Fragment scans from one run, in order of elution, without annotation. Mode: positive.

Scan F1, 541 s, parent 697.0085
#m/z (Th)|Height %
87.046|27
99.083|23
117.091|100
118.093|16
157.105|49
157.127|30
175.134|100
176.138|31
186.127|53
215.148|19
233.177|82
255.160|26
291.216|25
313.201|30
331.211|69
337.109|45
365.130|19
371.246|39
389.254|85
429.288|21
447.297|98
448.299|29
505.337|87
506.341|24
561.366|18
563.383|45
564.388|18
619.406|16
621.428|62
679.471|52
680.468|21
693.466|39
694.452|24
695.458|20

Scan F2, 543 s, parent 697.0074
#m/z (Th)|Height %
81.036|25
97.067|19
99.083|32
115.076|49
117.091|100
157.107|38
175.137|69
186.126|38
215.146|26
233.176|49
255.159|23
313.202|38
331.211|41
337.108|23
389.255|89
445.284|19
447.300|88
448.304|16
503.323|19
505.339|92
506.342|32
545.359|22
563.382|79
564.389|25
621.433|42
622.425|19
661.469|18
677.459|16
679.472|49
680.456|25
693.415|21
693.461|66
694.469|50
695.486|22

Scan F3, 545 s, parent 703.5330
#m/z (Th)|Height %
115.076|5
117.093|5
184.074|4
365.138|72
366.142|10
699.477|6
699.988|100
700.489|74
700.991|25
701.506|13
703.533|5

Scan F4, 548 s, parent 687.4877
#m/z (Th)|Height %
81.034|4
87.046|4
97.065|6
99.082|10
115.077|42
116.081|5
117.092|8
156.097|9
157.125|6
175.133|12
185.117|11
289.206|6
311.188|9
337.108|11
365.141|5
369.228|5
387.239|18
389.256|7
445.281|22
447.301|8
448.293|4
503.325|8
561.363|8
563.383|8
621.434|7
661.462|6
677.461|4
679.471|7
684.462|100
684.964|81
685.469|38
685.969|16

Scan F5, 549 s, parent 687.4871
#m/z (Th)|Height %
115.077|12
117.093|6
337.109|5
387.244|4
661.469|4
684.461|100
684.964|85
685.467|41
685.966|11

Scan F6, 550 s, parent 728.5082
#m/z (Th)|Height %
99.083|1
115.076|1
117.093|4
157.108|2
175.134|3
186.127|1
215.146|1
233.175|2
313.200|1
331.214|2
337.110|2
365.140|1
371.238|1
389.255|3
447.297|3
448.297|2
505.340|2
563.383|3
564.383|1
621.426|3
679.475|1
724.976|4
725.403|1
725.503|19
725.844|18
725.981|2
726.173|12
726.511|8
726.845|3
728.507|100

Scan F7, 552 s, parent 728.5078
#m/z (Th)|Height %
87.045|1
99.081|1
117.092|3
157.104|1
157.124|1
175.132|2
184.077|1
186.124|2
233.176|1
313.202|1
331.212|2
337.107|1
365.141|1
371.248|1
389.257|3
447.293|3
448.304|1
505.342|3
506.344|1
563.383|2
564.389|1
621.424|2
622.444|1
679.465|2
680.477|1
724.976|1
725.509|9
725.842|8
725.923|1
726.175|8
726.511|3
726.841|2
728.507|100

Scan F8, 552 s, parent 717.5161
#m/z (Th)|Height %
87.047|11
99.082|23
108.089|12
115.076|38
117.092|100
157.105|28
157.123|25
175.134|62
186.125|24
233.178|34
255.157|12
291.219|14
313.200|25
331.213|27
337.108|11
371.242|14
387.240|10
389.255|62
390.253|13
429.284|10
438.292|11
445.279|11
447.298|72
448.301|27
467.312|21
503.328|10
505.339|72
506.344|17
561.370|13
563.383|52
564.388|17
619.405|9
621.423|52
622.430|18
679.467|38
680.471|16

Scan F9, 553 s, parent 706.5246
#m/z (Th)|Height %
79.068|5
87.046|20
99.082|11
108.087|21
115.076|15
117.092|31
137.107|14
157.124|15
166.129|5
175.134|27
184.076|5
233.180|11
337.106|5
365.139|100
366.145|17
703.469|5

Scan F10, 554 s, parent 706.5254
#m/z (Th)|Height %
79.066|5
87.046|16
99.082|13
108.087|24
115.076|25
117.092|36
137.108|11
157.124|17
166.128|7
175.134|32
184.072|4
233.176|15
309.231|4
337.108|9
365.140|100
366.145|26
703.530|4

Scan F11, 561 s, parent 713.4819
#m/z (Th)|Height %
81.033|2
87.046|5
99.082|4
108.086|4
115.076|8
117.091|4
137.108|2
157.107|3
157.123|6
166.132|1
173.118|2
175.133|6
177.119|1
186.126|2
195.151|2
233.180|3
291.214|2
311.196|2
313.201|3
337.108|5
365.140|2
387.239|2
389.252|3
438.289|2
438.801|2
445.281|2
447.298|4
475.290|3
505.340|6
563.382|5
621.428|3
679.469|3
690.477|3
690.985|2
691.487|2
713.484|100

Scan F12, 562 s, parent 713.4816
#m/z (Th)|Height %
81.034|2
87.047|6
99.082|3
108.088|5
115.078|5
117.092|7
137.110|2
157.105|2
157.123|4
166.131|1
175.134|5
233.177|4
255.157|1
313.205|2
337.112|4
338.112|2
365.140|2
371.246|1
389.252|3
438.292|2
445.283|2
447.295|4
487.325|1
503.319|2
505.339|3
563.379|3
621.422|3
622.431|2
623.463|1
661.466|1
677.448|1
679.469|5
690.481|3
690.978|2
691.477|1
713.482|100

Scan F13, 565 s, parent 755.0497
#m/z (Th)|Height %
99.083|17
115.076|31
117.092|100
157.103|52
157.123|50
175.134|74
176.138|13
184.074|17
186.125|58
215.148|33
233.176|43
244.163|14
273.186|18
313.200|32
331.215|21
337.108|22
371.240|13
389.255|94
390.260|11
429.286|15
445.235|13
445.282|13
447.297|85
448.303|26
503.321|13
505.338|83
506.345|30
563.383|72
564.382|24
619.409|15
621.423|71
622.427|31
679.468|51
680.474|22
737.510|42
738.519|19

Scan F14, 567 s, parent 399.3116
#m/z (Th)|Height %
115.962|4
133.977|10
399.312|100

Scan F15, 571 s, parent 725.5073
#m/z (Th)|Height %
87.046|5
99.083|5
108.088|7
115.077|5
117.093|13
157.125|5
186.125|4
331.211|4
337.110|10
380.249|8
389.252|5
409.268|9
409.776|4
438.294|4
447.302|5
467.312|8
467.826|3
496.342|4
505.338|4
524.859|4
525.364|5
554.374|5
563.387|6
621.435|4
641.447|4
670.478|4
679.458|8
680.464|4
722.525|6
725.506|100

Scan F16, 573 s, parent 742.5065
#m/z (Th)|Height %
87.046|4
99.081|3
115.075|2
117.092|3
157.122|2
175.135|1
184.074|5
331.207|1
337.108|3
359.207|1
365.142|1
387.242|1
389.255|1
417.246|3
445.283|1
447.296|3
475.290|2
505.338|2
563.380|2
564.381|1
621.433|2
679.469|2
718.490|1
719.500|2
719.999|2
737.503|2
738.517|1
742.503|100

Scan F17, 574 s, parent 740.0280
#m/z (Th)|Height %
87.045|100
117.091|75
157.121|54
175.134|49
176.135|26
184.074|77
200.122|29
203.132|64
215.138|25
233.178|40
337.106|83
365.141|40
388.239|25
389.249|25
409.779|24
417.259|34
447.291|37
496.332|38
505.339|57
533.327|33
563.374|29
621.426|43
679.465|36
680.478|34
719.496|47
720.010|29
720.502|48
737.518|46
738.507|46

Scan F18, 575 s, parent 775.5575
#m/z (Th)|Height %
81.032|12
87.046|24
99.081|22
108.087|14
115.076|40
117.092|100
157.103|30
157.123|36
175.135|68
186.126|24
233.177|51
234.180|13
255.157|10
291.221|14
313.202|32
331.210|23
337.110|11
389.256|78
390.255|17
429.286|13
445.281|18
447.298|74
448.304|22
505.339|84
506.342|23
561.363|14
563.380|68
564.387|20
621.423|68
622.421|26
677.451|11
679.463|61
680.463|17
735.488|10
737.511|50
738.514|13

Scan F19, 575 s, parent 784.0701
#m/z (Th)|Height %
81.032|18
99.081|36
115.076|27
117.091|82
157.106|36
157.120|34
175.134|87
184.074|70
186.125|61
215.147|26
233.176|73
255.159|14
273.193|11
291.221|12
313.202|19
331.210|29
371.248|21
389.255|87
390.256|16
429.289|26
447.296|100
448.299|22
503.320|11
505.335|97
506.339|18
563.382|60
564.385|17
565.388|12
621.423|82
622.425|22
679.465|59
680.470|30
726.170|19
737.508|52
738.523|14

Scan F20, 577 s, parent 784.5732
#m/z (Th)|Height %
81.033|14
87.045|21
99.081|37
115.076|31
117.092|80
157.105|41
157.123|35
175.132|67
184.074|50
186.125|71
215.146|23
233.176|46
255.159|16
291.219|24
313.200|29
331.210|32
337.108|17
371.240|25
389.253|74
429.291|22
445.287|15
447.299|98
448.298|15
503.323|21
505.339|100
506.340|22
563.381|79
564.389|30
619.410|11
621.423|76
622.427|22
677.454|16
679.465|73
680.468|28
737.505|60
738.510|16

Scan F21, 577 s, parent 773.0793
#m/z (Th)|Height %
81.033|15
99.082|22
108.088|15
115.075|32
117.092|100
157.105|33
157.124|39
175.134|72
186.125|37
233.177|40
255.159|13
291.216|15
313.199|29
331.210|29
371.247|15
387.236|13
389.254|85
390.258|17
429.285|15
445.282|16
447.297|89
448.298|18
503.322|16
505.339|91
506.342|24
561.361|18
563.381|67
564.381|19
619.409|11
621.424|58
622.426|20
679.466|46
680.468|15
737.508|43
738.517|11
771.520|10

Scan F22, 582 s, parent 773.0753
#m/z (Th)|Height %
99.082|7
115.076|17
117.092|16
157.106|4
157.123|6
175.135|11
186.125|5
233.176|5
313.198|5
331.209|5
387.235|5
389.254|10
445.279|7
447.296|14
503.324|6
505.337|14
563.384|11
621.424|10
679.467|9
737.507|6
771.525|100

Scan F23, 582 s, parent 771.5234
#m/z (Th)|Height %
87.046|5
99.081|7
101.097|3
108.088|3
115.076|14
117.092|16
157.104|2
157.124|8
175.134|7
186.127|3
200.123|3
203.131|4
233.173|7
255.158|3
313.199|3
331.209|5
337.107|5
387.235|4
389.255|11
390.251|3
417.251|3
445.280|7
446.287|3
447.294|9
503.326|4
504.330|3
505.338|12
561.366|3
563.379|10
619.406|2
621.424|8
677.449|2
679.474|5
737.503|5
738.509|4
771.523|100

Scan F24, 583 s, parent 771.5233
#m/z (Th)|Height %
81.034|3
87.047|6
99.083|3
115.077|10
117.090|6
157.106|2
157.122|4
175.135|4
185.116|3
186.123|2
233.174|3
255.162|2
261.169|2
331.213|2
337.109|4
338.114|2
341.204|2
387.240|4
389.254|6
417.252|3
445.286|4
447.296|7
503.320|2
505.335|5
533.331|3
561.370|2
563.380|6
621.423|5
622.431|2
677.450|2
679.473|3
680.471|2
737.503|4
748.509|2
749.029|2
771.524|100

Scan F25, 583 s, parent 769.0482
#m/z (Th)|Height %
81.033|26
87.046|77
115.076|38
117.092|68
175.134|40
203.131|21
233.176|35
337.109|100
365.136|43
417.245|26
475.292|35
680.459|26
737.504|45
749.062|23

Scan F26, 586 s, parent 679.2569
#m/z (Th)|Height %
337.106|50
338.107|10
365.139|100
366.143|26

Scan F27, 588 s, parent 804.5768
#m/z (Th)|Height %
99.082|21
108.087|15
115.077|41
117.092|97
157.106|34
157.122|39
175.134|100
177.118|12
186.125|50
233.175|57
291.215|15
313.200|22
331.211|18
371.242|20
389.253|71
390.261|17
429.284|12
445.278|15
447.296|77
448.301|26
503.324|23
505.339|81
506.343|22
561.363|19
563.381|74
564.386|21
619.408|16
621.424|75
622.428|30
677.448|15
679.464|68
680.470|24
737.508|54
738.513|23
795.550|35
802.898|17

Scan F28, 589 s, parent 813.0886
#m/z (Th)|Height %
99.081|33
115.074|23
117.092|75
157.104|59
157.123|39
175.134|63
176.137|13
186.126|51
206.141|19
215.147|27
233.176|37
244.167|22
273.186|22
291.218|14
302.211|12
313.200|39
331.216|25
337.106|34
389.254|85
447.296|100
448.297|27
503.322|12
505.340|85
506.340|22
507.351|14
561.369|14
563.384|70
564.385|27
621.422|74
622.425|33
679.467|79
680.463|29
737.507|57
738.513|20
795.550|30
796.551|23

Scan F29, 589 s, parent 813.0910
#m/z (Th)|Height %
87.047|11
99.082|27
115.075|26
117.092|61
157.104|39
157.123|39
175.134|69
177.119|13
186.125|32
215.146|26
233.174|54
244.166|17
273.187|17
291.217|12
313.200|17
331.211|27
337.107|21
387.239|14
389.252|79
390.255|12
445.281|11
447.296|100
448.299|19
505.339|89
506.341|22
561.367|13
563.380|76
564.388|20
621.423|62
622.428|24
679.466|54
680.465|23
737.505|41
738.509|18
795.550|32
796.546|12

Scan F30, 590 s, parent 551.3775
#m/z (Th)|Height %
155.077|10
174.074|11
203.100|9
209.028|5
232.116|7
247.048|6
249.039|6
249.066|7
261.137|4
307.102|5
309.103|4
337.105|7
338.112|6
365.146|8
389.247|6
423.189|6
447.294|7
505.335|6
549.706|7
551.376|100

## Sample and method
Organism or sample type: Homo sapiens
Acquired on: maXis
Preparation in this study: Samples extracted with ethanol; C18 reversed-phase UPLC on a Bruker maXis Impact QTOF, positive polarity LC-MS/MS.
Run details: method: C18 RP-UPLC maXis Impact positive mode; material: oral cavity swab; clinical group: healthy late preterm infant
Repository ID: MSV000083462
